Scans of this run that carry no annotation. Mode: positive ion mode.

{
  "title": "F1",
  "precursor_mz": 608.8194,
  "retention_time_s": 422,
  "ions": [[119.0530, 999], [195.0500, 806], [207.1071, 639], [299.0618, 614], [229.1618, 535], [251.1320, 508], [133.0849, 430], [149.0453, 430], [223.1067, 394], [221.0620, 386], [263.1479, 386], [281.0519, 386], [300.0658, 386], [89.0619, 377], [405.2788, 377], [124.9949, 368], [109.1026, 359], [108.0889, 350]]
}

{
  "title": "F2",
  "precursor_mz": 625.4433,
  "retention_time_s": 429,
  "ions": [[622.0297, 999], [623.0307, 433], [437.3445, 182], [540.0063, 129], [625.4453, 117], [623.4482, 115], [623.4033, 106], [477.9856, 98], [419.3336, 94], [229.1543, 91], [157.1031, 87], [437.2158, 84], [121.1017, 79], [241.1915, 76], [455.9891, 72], [223.1723, 70], [241.1554, 70], [290.9260, 67]]
}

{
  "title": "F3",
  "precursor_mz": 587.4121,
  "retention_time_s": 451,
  "ions": [[587.4116, 999], [585.4973, 102], [135.1197, 86], [108.0869, 74], [377.2630, 68], [127.1167, 59], [227.8614, 59], [131.0809, 57], [319.2232, 57], [427.3500, 57], [84.0810, 56], [125.0976, 54], [238.1076, 54], [255.2992, 54], [261.1061, 54], [183.1419, 53], [571.4124, 53], [421.1918, 51]]
}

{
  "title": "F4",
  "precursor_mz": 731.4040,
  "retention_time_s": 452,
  "ions": [[133.0866, 999], [119.0518, 518], [207.1040, 498], [355.0724, 481], [89.0609, 410], [147.0461, 390], [251.1305, 357], [167.0552, 343], [177.1113, 270], [299.0675, 264], [189.0904, 234], [295.1582, 173], [115.0749, 171], [125.0952, 169], [227.1303, 162], [195.0488, 158], [163.0777, 150], [225.0419, 148]]
}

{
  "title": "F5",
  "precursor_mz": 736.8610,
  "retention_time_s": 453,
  "ions": [[736.8619, 999], [734.4474, 232], [733.4722, 182], [89.0603, 171], [133.0864, 167], [147.0477, 131], [119.0517, 118], [437.2213, 105], [309.2755, 101], [93.0687, 97], [733.4388, 93], [221.1369, 87], [177.1158, 82], [293.2096, 82], [159.0992, 78], [163.0801, 77], [227.1296, 77], [549.3666, 77]]
}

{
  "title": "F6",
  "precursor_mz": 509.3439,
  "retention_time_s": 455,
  "ions": [[509.3436, 999], [507.3376, 125], [319.2300, 98], [506.3530, 88], [365.2186, 66], [343.2424, 62], [163.1129, 59], [213.1747, 59], [253.1104, 57], [263.2028, 57], [189.1627, 56], [79.0528, 54], [99.0323, 53], [141.0752, 53], [173.0937, 51], [313.2790, 51], [181.0833, 48], [211.0632, 48]]
}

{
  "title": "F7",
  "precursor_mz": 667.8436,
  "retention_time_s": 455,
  "ions": [[184.0740, 999], [133.0861, 783], [163.0771, 521], [119.0522, 475], [167.0555, 454], [199.1716, 454], [89.0601, 440], [207.1055, 397], [147.0486, 373], [177.1113, 305], [371.1028, 286], [356.0742, 262], [355.0681, 248], [239.0925, 219], [203.0984, 208], [413.2261, 186], [299.0612, 181], [285.0097, 178]]
}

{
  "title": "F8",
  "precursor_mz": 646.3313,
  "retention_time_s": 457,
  "ions": [[207.1046, 999], [355.0707, 746], [133.0852, 735], [163.0791, 735], [167.0544, 609], [643.4305, 436], [135.1151, 431], [147.0466, 402], [251.1311, 402], [356.0727, 396], [585.1996, 390], [227.1248, 379], [89.0581, 368], [109.1035, 368], [299.0579, 362], [148.0520, 316], [144.0785, 304], [287.0082, 299]]
}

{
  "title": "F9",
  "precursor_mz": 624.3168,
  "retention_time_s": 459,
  "ions": [[622.0295, 999], [540.0063, 187], [199.1687, 105], [558.0193, 100], [621.3985, 93], [475.9902, 90], [477.9893, 69], [133.0861, 61], [147.0489, 56], [455.9897, 56], [243.9423, 52], [415.9764, 49], [311.9474, 48], [227.1299, 45], [163.0747, 41], [165.0592, 41], [289.9366, 41], [541.0051, 41]]
}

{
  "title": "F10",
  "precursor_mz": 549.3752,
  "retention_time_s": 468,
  "ions": [[549.3755, 999], [547.3583, 144], [263.1716, 64], [371.2734, 53], [503.3878, 52], [109.0955, 46], [277.1431, 46], [327.0831, 46], [123.0456, 45], [221.1481, 45], [228.1288, 45], [193.0833, 44], [319.1541, 44], [123.0788, 42], [147.1087, 42], [283.2768, 42], [388.3687, 42], [411.1779, 42]]
}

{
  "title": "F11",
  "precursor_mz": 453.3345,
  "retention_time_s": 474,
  "ions": [[453.3323, 999], [201.1650, 193], [391.3364, 178], [187.1481, 176], [189.1639, 174], [137.1329, 170], [217.1916, 161], [161.1320, 151], [135.1165, 124], [147.1154, 113], [149.1324, 113], [158.1125, 109], [131.0850, 107], [273.1888, 105], [173.1307, 103], [188.1526, 103], [177.1695, 92], [203.1788, 88]]
}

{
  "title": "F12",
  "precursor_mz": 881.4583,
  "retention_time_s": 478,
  "ions": [[133.0857, 999], [177.1113, 480], [119.0545, 310], [115.0766, 305], [207.1061, 258], [147.0448, 255], [221.1399, 227], [89.0613, 218], [163.0815, 200], [251.1279, 185], [189.0987, 167], [167.0526, 153], [359.0321, 152], [145.0667, 148], [233.1214, 134], [208.1116, 117], [145.1028, 115], [881.4569, 113]]
}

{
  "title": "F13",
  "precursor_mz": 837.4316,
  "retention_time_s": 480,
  "ions": [[133.0865, 999], [207.1043, 715], [147.0460, 543], [89.0612, 525], [251.1320, 521], [177.1132, 456], [163.0794, 454], [119.0539, 324], [835.5621, 276], [239.0953, 248], [189.0937, 246], [355.0683, 246], [233.1182, 232], [283.1755, 232], [359.0284, 232], [144.0751, 192], [167.0538, 188], [295.1599, 188]]
}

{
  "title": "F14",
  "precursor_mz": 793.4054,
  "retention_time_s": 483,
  "ions": [[133.0865, 999], [207.1047, 609], [119.0527, 604], [163.0792, 534], [89.0616, 452], [251.1308, 423], [147.0475, 334], [359.0288, 279], [189.0921, 259], [177.1133, 250], [167.0552, 245], [221.1373, 234], [791.5386, 234], [134.0896, 219], [355.0701, 204], [166.0900, 202], [299.0623, 183], [145.0669, 176]]
}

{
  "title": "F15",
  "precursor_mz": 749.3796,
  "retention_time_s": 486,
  "ions": [[119.0524, 999], [133.0861, 953], [177.1120, 806], [207.1041, 692], [147.0463, 589], [89.0608, 459], [163.0776, 413], [189.0928, 404], [239.0931, 361], [747.4689, 323], [167.0566, 299], [429.0894, 290], [223.0605, 280], [355.0730, 258], [221.1396, 250], [359.0310, 223], [195.0497, 220], [295.1541, 212]]
}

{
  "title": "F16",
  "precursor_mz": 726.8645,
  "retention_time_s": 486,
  "ions": [[133.0857, 999], [207.1023, 699], [177.1111, 602], [119.0524, 597], [147.0468, 579], [163.0778, 478], [89.0596, 448], [189.0940, 381], [167.0557, 370], [251.1291, 349], [299.0620, 285], [145.0681, 276], [159.1013, 235], [359.0305, 212], [239.0954, 209], [115.0750, 205], [252.1294, 199], [221.1378, 166]]
}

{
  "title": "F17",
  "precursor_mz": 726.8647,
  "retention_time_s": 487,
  "ions": [[119.0521, 999], [133.0848, 695], [227.1272, 626], [724.4981, 600], [207.1042, 596], [239.0917, 510], [251.1316, 459], [147.0470, 450], [429.0870, 420], [145.0708, 412], [724.5893, 407], [167.0554, 394], [89.0613, 386], [231.1368, 382], [685.4258, 364], [165.0552, 360], [163.0773, 326], [723.5010, 304]]
}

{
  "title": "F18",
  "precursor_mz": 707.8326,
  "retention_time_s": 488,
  "ions": [[707.8297, 999], [705.4522, 138], [133.0866, 102], [147.0468, 95], [89.0611, 84], [207.1039, 63], [119.0523, 49], [167.0573, 40], [121.0435, 37], [331.1783, 35], [144.0754, 35], [189.0933, 35], [235.0843, 35], [449.3202, 34], [359.0237, 33], [103.0203, 32], [115.0747, 32], [163.0786, 30]]
}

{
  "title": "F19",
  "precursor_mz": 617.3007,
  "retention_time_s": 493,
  "ions": [[167.0543, 999], [133.0861, 828], [333.1629, 828], [615.4172, 789], [121.0326, 775], [361.1992, 775], [119.0531, 736], [336.1853, 723], [317.1711, 709], [163.0782, 670], [335.1807, 605], [165.0584, 578], [140.0789, 552], [239.0944, 552], [121.0501, 539], [261.1500, 539], [295.1513, 539], [241.2029, 526]]
}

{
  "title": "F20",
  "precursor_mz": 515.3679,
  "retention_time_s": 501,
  "ions": [[261.1451, 999], [233.1139, 270], [109.0622, 69], [93.0725, 68], [235.1245, 59], [105.0669, 58], [513.4103, 51], [262.1530, 47], [261.0889, 44], [234.1218, 40], [157.0984, 39], [513.3591, 38], [215.1069, 36], [95.0541, 33], [251.0942, 33], [85.0295, 32], [121.1049, 32], [122.0667, 32]]
}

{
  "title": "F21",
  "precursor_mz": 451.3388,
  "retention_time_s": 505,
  "ions": [[451.3394, 999], [171.1136, 105], [184.8925, 99], [251.1741, 99], [209.0776, 94], [283.1728, 94], [123.1163, 89], [127.0786, 84], [216.0782, 84], [119.0863, 78], [405.2984, 78], [449.1173, 78]]
}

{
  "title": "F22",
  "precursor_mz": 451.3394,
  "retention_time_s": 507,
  "ions": [[451.3405, 999], [405.3011, 98], [141.0942, 73], [95.0871, 67], [135.0804, 62], [161.0972, 60], [111.0406, 58], [294.2097, 57], [251.1290, 55], [434.3512, 55]]
}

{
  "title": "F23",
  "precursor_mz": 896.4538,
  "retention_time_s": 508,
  "ions": [[133.0862, 999], [177.1113, 979], [207.1045, 559], [119.0522, 534], [89.0598, 448], [163.0787, 432], [147.0474, 425], [189.0942, 414], [251.1302, 263], [299.0578, 260], [283.1761, 213], [239.0950, 209], [149.0445, 202], [159.1030, 190], [295.1556, 187], [144.0777, 173], [167.0561, 166], [145.0658, 157]]
}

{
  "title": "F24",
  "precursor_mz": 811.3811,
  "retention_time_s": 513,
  "ions": [[811.3795, 999], [133.0861, 216], [147.0480, 123], [119.0526, 109], [207.1037, 98], [167.0551, 92], [177.1120, 90], [239.0945, 90], [808.6058, 76], [163.0797, 74], [159.1008, 69], [251.1313, 64], [252.1296, 62], [299.0626, 60], [89.0603, 59], [225.0450, 54], [145.0705, 52], [515.3491, 47]]
}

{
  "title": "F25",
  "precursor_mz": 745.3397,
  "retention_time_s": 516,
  "ions": [[745.3399, 999], [133.0847, 89], [89.0605, 70], [167.0554, 67], [177.1139, 59], [163.0766, 49], [207.1027, 49], [239.0953, 49], [119.0529, 47], [147.0468, 33], [743.5078, 31], [251.1294, 31], [299.0604, 27], [287.1443, 24], [221.0808, 23]]
}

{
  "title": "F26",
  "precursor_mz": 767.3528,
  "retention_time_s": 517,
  "ions": [[767.3542, 999], [167.0553, 298], [764.5078, 268], [89.0603, 227], [765.4932, 218], [765.5405, 200], [119.0533, 197], [195.1362, 164], [147.0508, 158], [299.0428, 158], [133.0878, 149], [243.2131, 146], [329.1769, 146], [339.2813, 146], [504.3681, 146], [107.0860, 134], [207.0637, 131], [121.1004, 122]]
}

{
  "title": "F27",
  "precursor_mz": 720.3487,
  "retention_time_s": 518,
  "ions": [[207.1026, 999], [119.0527, 928], [133.0855, 812], [89.0596, 650], [717.4954, 570], [167.0558, 534], [163.0765, 486], [147.0466, 410], [300.0601, 296], [149.0458, 294], [189.0929, 278], [239.0943, 258], [299.0604, 249], [177.1124, 239], [251.1308, 228], [718.5020, 207], [355.0678, 175], [134.0883, 157]]
}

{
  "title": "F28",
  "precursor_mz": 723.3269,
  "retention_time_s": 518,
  "ions": [[723.3264, 999], [721.4910, 157], [119.0526, 119], [720.5109, 108], [147.0471, 105], [133.0852, 96], [151.1114, 95], [89.0586, 88], [251.1305, 88], [167.0533, 73], [720.4258, 64], [163.0779, 63], [533.3819, 59], [145.0649, 55], [207.1014, 54], [239.0957, 53], [719.4987, 52], [309.2242, 50]]
}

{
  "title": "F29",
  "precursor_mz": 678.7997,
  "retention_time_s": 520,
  "ions": [[678.7997, 999], [167.0553, 147], [119.0517, 108], [89.0608, 84], [239.0958, 82], [163.0789, 78], [133.0843, 64], [675.4752, 59], [379.2462, 47], [676.4865, 43], [208.1038, 41], [240.0979, 41], [251.1303, 40], [147.0461, 39], [164.0841, 38], [225.0385, 34], [87.0460, 32], [226.0364, 32]]
}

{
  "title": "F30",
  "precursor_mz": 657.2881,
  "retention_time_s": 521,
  "ions": [[657.2875, 999], [401.2286, 379], [655.4512, 140], [147.0458, 129], [261.1491, 114], [233.0783, 112], [207.0924, 108], [347.2162, 108], [163.0776, 103], [402.2294, 95], [119.0519, 90], [301.1780, 90], [232.1773, 86], [125.0941, 84], [195.0556, 83], [124.0884, 79], [292.1670, 78], [139.0742, 76]]
}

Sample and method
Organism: Homo sapiens
Mass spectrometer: maXis
Study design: Skin swab metabolomics from transplant recipients on immunosuppressant therapy. Swabs were taken from face, hand and axilla at two visits (clinic ). The design supports comparing body sites within the same subjects.
Preparation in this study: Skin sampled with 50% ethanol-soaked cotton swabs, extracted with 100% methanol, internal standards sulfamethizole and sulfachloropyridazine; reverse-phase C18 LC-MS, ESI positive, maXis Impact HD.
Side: Right
Material: face skin swab
Extract: methanol 100%
Method: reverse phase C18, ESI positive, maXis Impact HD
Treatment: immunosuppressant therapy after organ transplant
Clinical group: transplant recipients, chronic illness
Time: clinic visit
Dataset: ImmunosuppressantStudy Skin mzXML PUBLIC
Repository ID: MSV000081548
